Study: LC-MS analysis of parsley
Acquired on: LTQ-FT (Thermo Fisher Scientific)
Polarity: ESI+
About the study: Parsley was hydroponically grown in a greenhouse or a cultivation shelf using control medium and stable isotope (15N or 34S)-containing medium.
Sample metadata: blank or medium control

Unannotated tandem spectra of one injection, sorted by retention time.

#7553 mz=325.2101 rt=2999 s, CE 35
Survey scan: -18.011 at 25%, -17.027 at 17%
Mass|norm. int.
269.1452|100
268.1788|35
307.2076|11
278.7304|8
267.2399|3

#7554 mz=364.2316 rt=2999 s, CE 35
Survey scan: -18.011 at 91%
Mass|norm. int.
346.1994|100
123.1027|36
169.0915|33
300.9420|27
318.9873|26
322.9950|26
251.1596|23
320.9212|15
346.8972|11
143.0326|10
115.0179|10
165.0345|10
203.2052|9
358.8106|8
307.1913|8
322.2747|8
215.1865|8
274.7300|7
318.1536|7
329.2216|6
173.0588|6
125.1597|6
266.9383|6
292.1647|6
241.2099|6
317.3677|5
185.0367|5
227.0970|5
138.9597|5
355.0475|4
299.9218|4
157.1288|4
108.9928|4
135.0880|4
205.2034|4
210.7885|3

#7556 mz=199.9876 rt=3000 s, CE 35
Mass|norm. int.
158.8361|100

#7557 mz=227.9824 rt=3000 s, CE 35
Mass|norm. int.
186.9430|100
210.1528|9
209.1341|9
211.0782|6
191.0499|5
170.0466|3
193.1758|3
168.9793|2
199.1202|2

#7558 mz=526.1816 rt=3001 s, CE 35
Mass|norm. int.
508.1094|100
381.1096|47
487.4720|22
258.9851|18
468.4474|15
454.7444|14
466.0291|12
361.2853|10
484.6887|10
449.9012|10
469.8594|8
481.9396|8
499.2734|7

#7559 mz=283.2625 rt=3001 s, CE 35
Mass|norm. int.
265.2214|100
247.2610|29
109.1019|16
135.0349|15
94.8796|14
123.0833|9
163.1034|9
177.1301|7
149.0256|7
121.0612|6
213.1426|6
165.1181|6
227.0609|5
151.1019|5
241.1639|5
155.0226|4
239.0817|4
182.9043|4
267.0738|4
241.8290|4
185.1427|4
191.0415|3
93.0523|3
169.0228|3
81.0262|3
132.9790|3
96.9085|3
167.0762|3
225.1303|3
139.1467|2

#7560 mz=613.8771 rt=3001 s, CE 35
Mass|norm. int.
596.3331|100
595.3828|80
578.2817|60
598.0783|43
508.2466|32
570.5801|17
552.3323|17
598.8762|17

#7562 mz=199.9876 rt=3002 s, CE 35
Mass|norm. int.
158.8658|100
182.0486|3
97.9397|2
111.0390|2
83.8878|2
158.0072|2
97.0709|2

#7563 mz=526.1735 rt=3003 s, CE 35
Mass|norm. int.
508.2092|100
389.0148|70
467.1699|48
462.0648|47
508.9680|46
353.0624|42
480.8896|39
286.0415|30
491.3081|18
382.0120|17
466.4642|17

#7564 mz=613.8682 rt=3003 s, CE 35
Mass|norm. int.
604.9534|100
357.3922|73
596.1396|45
341.0720|32
300.0560|32
352.4310|31
532.3308|28
409.2290|25
459.1549|25
596.7864|13

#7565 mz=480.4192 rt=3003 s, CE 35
Mass|norm. int.
462.0825|100
416.9390|31
444.9024|25
267.1981|25
393.3151|23
439.2143|19
427.9087|18
406.9962|16
417.9138|16
274.3081|16
293.0247|14
310.2650|13
176.8866|12
355.1861|12
449.7180|11
357.9998|10
153.2006|10
453.2354|10
405.3178|9
205.1653|7
268.7836|6
462.8136|6
398.9781|5

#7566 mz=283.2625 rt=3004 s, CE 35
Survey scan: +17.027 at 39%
Mass|norm. int.
265.2044|100
135.0765|23
94.9178|22
109.0918|14
149.0365|12
177.2025|9
242.0757|8
267.1195|7
169.1229|7
151.1376|7
163.1094|7
121.0994|7
225.2127|7
123.1642|6
241.1580|6
155.0607|6
255.0729|5
83.0296|5
112.9546|4
124.9937|4
219.0688|4
237.1421|4
110.9824|3
191.2098|3
96.9170|3
152.9752|3
107.0493|3
213.2184|3
209.1100|3
266.2442|3
179.1254|3
185.0896|3
172.8364|2
127.0695|2
251.2674|2

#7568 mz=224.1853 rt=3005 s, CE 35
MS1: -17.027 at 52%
Mass|norm. int.
206.9979|100
182.8728|86
208.0523|18
178.1250|3

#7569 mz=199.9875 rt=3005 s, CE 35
Mass|norm. int.
158.8519|100
95.9357|3
84.0293|3
111.0786|2
96.9745|2
183.0554|2
182.0056|2
98.1137|2

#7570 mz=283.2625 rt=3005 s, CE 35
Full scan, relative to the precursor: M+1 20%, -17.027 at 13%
Mass|norm. int.
265.1515|100
247.2773|40
94.9965|17
109.0061|13
135.0402|12
123.0474|11
149.1217|10
151.1434|9
177.0167|8
236.9708|6
169.0345|6
239.0512|5
121.1396|5
267.0535|5
213.1878|5
225.0504|5
106.9191|5
163.0567|4
137.0568|4
165.0051|4
191.0305|4
209.1016|4
268.0814|3
199.0522|3
266.0690|3
205.0757|3
161.0319|3
222.9476|3
97.0618|3
133.0643|3
206.1670|3
125.0836|2
227.2407|2

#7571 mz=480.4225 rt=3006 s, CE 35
Mass|norm. int.
444.9366|100
462.4955|89
408.3752|60
241.0674|57
361.9432|50
195.0010|44
191.1975|38
434.0769|33
177.1398|27
463.2621|27
349.3124|25
393.3193|25
208.1080|23
347.0858|22
152.9283|21
159.0943|19
444.1205|19
450.7915|18
337.3547|17
434.9823|14
381.2064|13
168.9824|11
438.3963|10

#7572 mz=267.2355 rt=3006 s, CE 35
Mass|norm. int.
249.1265|100
250.2551|22
251.0452|21
209.1050|20
123.0736|17
234.9387|17
239.0517|12
207.0128|11
95.0796|11
203.1503|9
179.0761|9
108.8996|9
96.9752|9
169.1230|8
252.0616|8
210.9842|7
225.0281|6
136.9190|6
155.0531|5
221.2202|5
231.1749|4
171.1627|4
81.0657|4
163.1601|4
131.0417|4
151.1048|4
176.9079|3
238.0862|3
161.0419|3
115.0329|3
225.9093|3
83.0835|3
152.9419|3
111.1429|2
119.0179|2
175.0640|2

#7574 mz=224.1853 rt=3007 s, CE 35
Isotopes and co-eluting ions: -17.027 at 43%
Mass|norm. int.
207.0136|100
182.8516|87
208.1030|14
200.7699|4

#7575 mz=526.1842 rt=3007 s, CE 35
Mass|norm. int.
401.0339|100
468.4460|83
362.2811|65
480.0849|55
466.8271|52
352.1757|48
490.4846|45
489.7485|35
482.9926|28
368.2266|24
508.7050|23
419.3073|22
506.3543|21
353.3053|19
177.2071|19
507.3214|18
497.2665|16

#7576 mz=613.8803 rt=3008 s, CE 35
Mass|norm. int.
596.1320|100
576.0807|86
479.6547|55
438.9144|48
538.1710|45
356.1084|43
385.8961|35
224.8033|29
554.3887|29
243.0750|27
485.0484|27
270.0681|21
577.9064|17

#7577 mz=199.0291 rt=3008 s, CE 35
Mass|norm. int.
97.0229|100
83.0181|90
158.0154|64
80.9479|53
69.0064|53
121.0400|50
107.0766|49
110.9729|45
181.0705|42
92.9293|40
94.9450|35
99.9041|34
113.9945|27
78.9908|26
86.0289|25
163.0680|24
109.0381|18
124.9110|17
128.1527|16
71.9823|15
95.9263|14
123.0618|13
139.0454|13
108.0442|11
142.1355|10
157.1195|10
85.0003|9
134.9797|8
97.9373|8
141.1178|8
124.1178|6
83.9770|6
73.9976|6
156.0596|6
112.0108|5
71.0139|5

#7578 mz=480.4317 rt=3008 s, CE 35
Mass|norm. int.
462.7396|100
417.1061|40
402.8575|30
384.0548|24
438.9030|23
376.2790|23
450.0982|23
180.8653|21
444.8424|20
463.5589|20
435.0453|19
421.7019|18
267.1916|18
336.1340|17
433.9755|16
371.2508|16
198.2503|16
410.3911|15
257.0049|13
381.4003|10
448.2957|7
335.3465|7
350.2241|7
242.1648|6

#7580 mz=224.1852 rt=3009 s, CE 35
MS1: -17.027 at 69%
Mass|norm. int.
207.0320|100
182.8363|73
208.0693|15
178.0190|4
200.9207|3
165.0073|2

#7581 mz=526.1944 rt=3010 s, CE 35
Mass|norm. int.
427.3798|100
445.2008|65
508.1030|47
494.1167|34
496.5160|34
442.9258|32
484.9782|31
501.2707|29
279.1253|29
301.8668|29
334.2100|24
511.2414|23
354.3467|17
148.0773|15
492.6744|12
369.2477|9

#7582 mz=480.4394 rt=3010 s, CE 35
Mass|norm. int.
445.0144|100
463.0566|98
417.2617|54
435.2546|53
439.3093|40
438.6745|39
461.9400|37
382.2054|34
393.3474|32
378.3269|28
344.1699|27
313.1703|23
423.1912|23
456.7428|21
282.0717|20
395.0702|19
256.1794|15
349.3210|15
460.3751|15
447.0670|13
368.2582|12
423.8204|10
409.2940|10

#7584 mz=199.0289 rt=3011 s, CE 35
Mass|norm. int.
96.9923|100
83.0083|98
157.9540|89
110.9341|72
120.9475|70
181.1351|58
106.9845|49
93.0061|48
68.9841|47
80.9988|46
94.9410|38
127.9956|32
114.0303|28
85.9417|25
99.9386|23
79.0343|23
139.1175|22
72.0384|22
163.1492|21
180.1528|18
125.0462|18
84.0162|18
109.1054|17
84.9896|15
135.0870|15
98.0201|13
142.0366|12
70.9682|11
95.8601|11
156.0718|11
110.0055|9
121.9263|8
69.9291|8
66.9833|7
99.0868|7
124.0808|7

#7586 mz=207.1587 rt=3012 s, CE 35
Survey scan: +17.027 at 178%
Mass|norm. int.
151.0402|100
133.0182|51
145.0454|27
88.8759|17
189.1422|12
190.9692|4
100.9870|3

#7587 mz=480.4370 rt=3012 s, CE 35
Mass|norm. int.
462.3701|100
301.1400|29
445.0384|28
470.9617|26
463.2473|26
419.6524|20
434.7318|12
203.8436|11
347.2266|10
203.1495|10
393.2672|9
268.8978|8
465.2050|8
440.3940|7
240.9971|7
349.7793|6
460.4434|6
363.0274|6
452.9717|6
427.0157|5
190.9944|5
252.9202|5
416.8023|5
283.3446|4
447.2036|4
399.2948|4

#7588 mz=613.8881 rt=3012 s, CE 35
Mass|norm. int.
532.3488|100
509.4648|74
436.7724|73
473.8815|60
506.2000|56
597.5602|47
440.8656|44
541.5443|34
568.0003|30
580.9276|26
250.8785|26
267.0273|23
512.5573|22
549.8137|22
461.3076|20
595.5330|18
575.8069|17
540.3831|17

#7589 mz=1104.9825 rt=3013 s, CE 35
Mass|norm. int.
1086.2493|100
1021.4409|84
862.3468|52
991.1892|33

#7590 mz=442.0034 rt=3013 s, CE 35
Mass|norm. int.
367.9486|100
383.0424|100
363.8584|95
385.8802|95
401.1493|73
423.3884|70
381.3426|67
433.9208|59
399.0592|54
297.2672|50
179.1250|49
269.2296|47
189.1955|41
388.9083|38
353.2767|29
159.0657|27
351.6964|25
255.2211|25
293.7467|24
424.2747|24
285.2427|23
317.1894|23
157.0435|20
235.1072|19
300.8983|19
253.9619|19
395.0389|19
333.3549|17
395.9241|16
413.4735|16
397.7587|15
210.2273|15
309.0574|15
191.1536|15
425.1386|14
141.9572|11

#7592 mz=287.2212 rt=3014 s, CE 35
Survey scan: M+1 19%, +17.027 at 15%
Mass|norm. int.
269.1426|100
225.0579|33
174.9956|31
245.9561|21
231.2801|17
223.1930|14
245.2752|14
124.8929|14
188.9968|12
258.7094|11
169.1164|10
161.0362|10
187.1541|9
162.9631|9
110.9791|8
199.0918|8
184.8890|8
215.1307|8
202.2224|8
207.0210|7
149.0560|7
150.8153|6
251.2227|6
255.1169|6
164.9154|6
229.1806|6
270.3276|5
133.0099|5
271.7635|5
201.0323|5
228.0917|5
226.8484|4
195.1270|4
104.9217|4
211.9976|4
217.8660|4

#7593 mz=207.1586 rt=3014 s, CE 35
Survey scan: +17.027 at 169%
Mass|norm. int.
150.9999|100
133.0569|46
145.0469|36
88.9409|18
189.0864|6
119.0008|2

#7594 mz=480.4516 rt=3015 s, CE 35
Mass|norm. int.
461.9087|100
463.2470|47
444.8667|26
426.9511|15
433.8929|14
214.1390|11
246.1802|10
403.2798|9
253.2885|9
447.3889|8
339.9971|8
276.1000|7
393.2804|7
434.7130|6
438.8908|6
396.8408|5
365.8994|5
387.2291|5
255.2545|5
221.2613|4
468.3603|4

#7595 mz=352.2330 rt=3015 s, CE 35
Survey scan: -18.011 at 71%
Mass|norm. int.
334.3005|100
288.7784|53
123.1421|17
335.3481|15
121.0625|11
254.9799|10
115.0131|9
311.1125|8
291.7068|8
276.1050|7
316.7170|7
131.0714|6
294.0950|6
192.0588|6
293.2216|5
305.9021|5
125.0239|5
307.9646|5
241.3061|4
155.1056|4
240.1011|4
308.9573|4
287.0842|4
162.0519|3
164.0984|3
182.0046|3
196.1182|3
171.0462|3
226.1276|3
325.0547|3
177.1043|3
327.7495|3
278.0926|2
258.0476|2
281.1300|2
267.9314|2

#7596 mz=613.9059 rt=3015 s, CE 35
Mass|norm. int.
582.7700|100
501.3785|81
594.9554|66
595.9991|65
486.1622|58
597.0264|46
551.5380|37
246.0937|35
555.6095|34
281.3469|32
358.1450|26
579.2775|25
495.2056|23
484.7354|21

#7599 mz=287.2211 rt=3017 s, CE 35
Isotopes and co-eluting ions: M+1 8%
Mass|norm. int.
269.0726|100
246.0027|29
174.9962|29
223.0612|19
270.1821|17
229.0203|11
225.0760|10
184.8716|9
177.1076|7
186.9820|6
171.1342|5
213.0338|5
199.0276|5
94.9282|5
111.0774|4
162.9928|4
156.9031|4
182.9959|4
215.2566|4
240.9853|3
101.0815|3
195.1152|3
137.0827|3
254.2959|3
121.1404|3
211.1327|3
189.2367|3
273.2542|3
203.0894|3
243.1419|3
253.2178|3
191.1015|2
242.0898|2
249.1235|2
123.0958|2
133.1097|2

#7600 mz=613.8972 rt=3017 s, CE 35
Mass|norm. int.
596.2454|100
583.0212|88
253.1932|75
511.2916|59
351.2135|53
433.4540|45
424.9114|36
397.3030|36
521.9638|33
595.1230|24
325.0688|20
600.1225|20

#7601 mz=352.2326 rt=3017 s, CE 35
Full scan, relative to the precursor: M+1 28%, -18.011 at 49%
Mass|norm. int.
334.1523|100
288.8159|23
179.1125|14
114.9419|13
323.9848|9
122.9759|8
148.9471|7
335.1587|7
311.1794|7
194.1263|6
294.1831|6
316.2468|5
292.9831|5
342.9810|5
291.8864|4
131.0570|3
116.9180|3
306.0883|3
268.0175|3
276.0558|3
210.2384|2
306.7522|2
174.0570|2
281.0536|2

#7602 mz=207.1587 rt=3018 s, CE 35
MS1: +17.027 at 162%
Mass|norm. int.
150.9284|100
133.0035|61
145.0024|36
88.9287|27
189.0381|10
191.0033|5
179.0188|3
106.9981|3
149.0829|3
